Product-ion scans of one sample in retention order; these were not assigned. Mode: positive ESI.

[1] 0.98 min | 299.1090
strong (>30%): 136.0620
medium (5-30%): 270.1147 268.0776 217.0889 210.1113 199.0580 198.0392 166.0811 166.0554 157.0235 151.1498 149.0347 148.1133 145.0346 139.0850 137.0928 137.0621 135.0352 119.0346 112.0723 100.0765

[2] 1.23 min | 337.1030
strong (>30%): 337.1059
medium (5-30%): 335.1648 323.1191 317.1673 308.1709 277.1737 277.0733 270.9250 266.8727 261.1669 260.0508 256.9608 228.9930 221.0913 219.9988 216.0280 202.0897 201.1165 199.0807 193.0947 181.1101 181.0703 178.9612 165.0675 164.0683 155.0789
weak (<5%): 174.0543 158.0124

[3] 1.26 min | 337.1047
strong (>30%): 337.1040
medium (5-30%): 335.1345 322.1276 322.0040 262.0798 259.0600 253.1014 247.9891 240.1438 224.0666 213.9710 186.0860 181.0855 170.0882 169.0942 166.0244 164.0682 145.0284 115.1001
weak (<5%): 237.1550 204.1835

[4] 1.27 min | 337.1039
strong (>30%): 337.1037
medium (5-30%): 335.1477 321.1658 319.0996 318.1618 317.0485 315.3751 301.1779 289.1289 267.1097 266.1204 186.1205 158.0617 122.0615 120.0840
weak (<5%): 317.2081 308.9199 297.0239 276.1259 272.0997 256.9843 255.1839 249.0248 248.9008 235.1012 226.1283 193.0935 175.0589

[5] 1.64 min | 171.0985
strong (>30%): 171.0984
medium (5-30%): 167.9278 167.0094 153.0472 149.0011 127.1093 126.1014 125.0970 114.9525 97.0593 95.0494 93.0723 84.9578 84.0798

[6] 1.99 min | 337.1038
strong (>30%): 337.1034
medium (5-30%): 335.1817 335.1504 335.1210 322.0582 291.1027 273.8723 272.0294 262.0853 247.0953 232.0961 215.1298 192.1423 156.1453 154.9844
weak (<5%): 192.0566

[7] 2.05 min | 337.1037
strong (>30%): 337.1031
medium (5-30%): 335.1449 323.3749 322.1490 320.1057 318.0609 314.9901 307.1386 298.1652 283.0940 257.0755 252.1363 250.0467 237.1230 213.1122 204.1012 203.0677 190.0531 188.0257 181.0573 176.0557 155.0269 150.0891 123.0416
weak (<5%): 325.9979 234.1221 186.0536 120.0276

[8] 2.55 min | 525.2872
strong (>30%): 525.2863
medium (5-30%): 522.2213 522.1903 514.7285 500.1880 478.2034 431.1075 370.1660 369.1089 325.1595 313.1336 297.1255 277.0643 259.1024 255.1497 251.0882 237.0892 215.1324 206.0770 204.1117 189.1308 183.0581 171.1142 151.0354 147.0570 133.0624 96.0450 86.0965

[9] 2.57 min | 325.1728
strong (>30%): 323.1902 263.1630 182.0797 126.0900
medium (5-30%): 316.2979 310.1051 308.1430 307.1498 282.1367 281.1495 279.1366 278.1416 264.1672 263.1256 215.1347 208.0936 200.0952 183.0849 183.0602 165.0534 164.0691 163.0588 158.0609 137.0569 134.1008 132.1019 127.0936 83.0859

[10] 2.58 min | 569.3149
strong (>30%): 569.3141
medium (5-30%): 567.7107 567.2170 566.2010 522.2167 521.2319 474.1448 458.1556 353.2019 289.0968 285.1204 280.1306 275.0990 267.1318 220.0823 188.0780 180.1090 168.0400 159.0928 158.1017 153.0687 147.0549 145.0681 139.0545 134.0912 124.0727 91.0567 84.0818

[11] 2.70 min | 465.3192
strong (>30%): 465.3214
medium (5-30%): 463.1931 427.2884 376.1104 367.6793 358.1530 332.8332 303.1934 302.0577 286.2230 285.0648 278.2028 270.1872 244.1393 224.1554 209.1330 193.0979 185.0487 169.0957 145.0999 143.1092 125.0953 121.0628 118.0603 116.0685 110.0627 105.0698 86.0967

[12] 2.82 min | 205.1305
strong (>30%): 205.1290
medium (5-30%): 196.1294 178.1218 162.0988 159.1120 124.0876 99.0812
weak (<5%): 140.1106

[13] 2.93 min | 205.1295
strong (>30%): 205.1261
medium (5-30%): 195.0158 194.1214 193.0856 189.0896 181.9852 178.1214 165.1082 141.0542 141.0142 121.0374 93.0734 79.0668

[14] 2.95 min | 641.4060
strong (>30%): 321.2002 304.1959 303.1956 285.1889 257.1894 239.1809 227.1418 197.1342
medium (5-30%): 505.3528 307.1280 286.1825 282.1195 275.1469 258.1766 251.0960 228.1510 200.1516 199.1538 182.0995 168.0612 161.1317 159.1197 157.1079 154.0716 151.0780 143.0880 117.0638 97.0643

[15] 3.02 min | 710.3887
strong (>30%): 710.3861 708.3754 707.3676 585.3026 460.2231 459.2115 458.2124 386.1866 293.1262
medium (5-30%): 707.3535 586.3110 511.2754 461.2254 460.2646 399.1930 398.1883 343.1620 340.1821 339.1716 327.1721 326.1637 313.1547 309.1355 294.1357 273.1006 271.1468 247.1257 234.1075

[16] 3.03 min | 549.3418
strong (>30%): 549.3440 300.1822 299.1743
medium (5-30%): 547.3271 426.2746 425.2670 424.2604 301.1879 225.1359 197.1045
weak (<5%): 427.2772 423.2582 422.2363 303.1793 272.1502 269.1255 256.1228 241.1698 227.1507 226.1487 224.1266 211.1239 210.1212 196.0978 195.0935 166.0853 164.0702 136.0732

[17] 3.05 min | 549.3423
strong (>30%): 549.3433 547.3290 300.1816 299.1749
medium (5-30%): 425.2661 424.2587 301.1893 271.1395 226.1462 225.1346 195.0906
weak (<5%): 426.2716 425.3039 423.2533 302.1877 286.1665 283.1434 241.1725 239.1545 227.1521 223.1245 211.1224 210.1154 209.1051 197.1046 183.0898 164.0728 136.1118

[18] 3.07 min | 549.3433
strong (>30%): 549.3447 547.3271 300.1830 299.1737
medium (5-30%): 473.1799 425.2679 424.2614 423.2557 366.2338 349.1398 302.2011 300.0879 240.1700 239.1576 238.0813 225.1329 209.1045 204.0273 198.1172 197.1034 195.0914 188.9876 184.1090 180.0981 146.0987 138.0854 105.0714 86.0959

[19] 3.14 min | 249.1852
strong (>30%): 249.1840
medium (5-30%): 247.0113 243.1290 233.1707 232.1831 231.1639 227.0433 226.0807 220.0096 213.1567 207.1332 189.1487 185.1493 183.1128 171.1142 164.0395 149.0900 139.0719 137.0677 121.1042 111.0771 95.0900 93.0631 91.0549 84.0766 82.0268 80.0607 79.0569

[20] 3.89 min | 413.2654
strong (>30%): 413.2708
medium (5-30%): 397.3219 375.2042 357.2654 331.1429 293.0593 289.2073 289.1651 273.2591 239.1942 222.1477 216.1484 197.1332 183.1030 173.1326 139.0186 138.0406 133.1025 123.0785 97.1044 81.0677

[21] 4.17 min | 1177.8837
strong (>30%): 357.2786
medium (5-30%): 786.5960 785.5921 375.2900 358.2820 339.2690
weak (<5%): 787.6001 767.5826 359.2850 321.2571 275.2015 261.1847 247.1696 243.2088 221.1536 215.1785 195.1381 189.1629

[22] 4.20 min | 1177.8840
strong (>30%): 785.5909 357.2766
medium (5-30%): 786.5886 375.2953 358.2819 339.2747
weak (<5%): 787.5832 785.6894 767.5869 376.3053 359.2862 340.2741 321.2539 261.1847 243.2135 235.1728 215.1838 203.1723 189.1624 175.1482 161.1333 147.1182 135.1204

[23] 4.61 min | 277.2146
strong (>30%): 275.2008 260.2172 259.2109 233.1345 221.1583 218.0305 217.2001 212.9810 202.1618 193.9922 190.1287 189.1270 188.9679 183.1212 177.0171 175.1509 175.1196 171.1171 165.0963 163.1426 149.1005 147.1167 128.0628 119.0820 117.0693 107.0852 93.0722 81.0700

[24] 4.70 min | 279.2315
strong (>30%): 279.2282
medium (5-30%): 277.2141 261.2259 254.9935 236.0733 223.1733 209.1583 207.1452 205.0735 202.1065 195.1463 181.0842 175.1328 167.1053 166.1289 163.1472 160.0440 159.1117 149.1262 148.1259 137.1294 123.1149 113.0951 109.1015 97.0989 97.0559 95.0836 81.0709

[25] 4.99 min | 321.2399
strong (>30%): 321.2424
medium (5-30%): 319.2185 319.1902 319.1300 319.0421 291.0021 277.2150 276.1651 275.2086 274.9021 261.1674 259.1270 257.1700 205.1576 181.1272 177.0917 173.0611 165.1125 165.0907 163.1499 139.1463 137.0542 135.1150 123.1151 109.1001 97.0642 81.0684
weak (<5%): 301.2165

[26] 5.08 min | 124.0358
strong (>30%): 124.0369
medium (5-30%): 88.0184

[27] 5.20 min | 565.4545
strong (>30%): 359.2912 95.0890
medium (5-30%): 562.3572 562.2352 399.2899 360.3226 360.2979 341.2844 309.1712 283.1135 249.1859 245.2236 209.1558 190.1607 181.1018 177.1600 163.1507 159.1156 155.0980 153.0202 149.1149 147.1212 137.1225 135.1148 121.1002 110.1057 109.1001 83.0819

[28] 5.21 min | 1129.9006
strong (>30%): 360.2993 359.2936
medium (5-30%): 753.6039 736.5959 341.2844
weak (<5%): 754.6050 735.5941 717.5834 699.5941 342.2890 323.2701 249.1806 209.1516 195.1349 177.1634 169.1223 163.1488 149.1316 121.1005

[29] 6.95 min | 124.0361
strong (>30%): 124.0373
medium (5-30%): 108.0397

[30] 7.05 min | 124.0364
strong (>30%): 124.0866 124.0374
medium (5-30%): 123.0790 123.0505
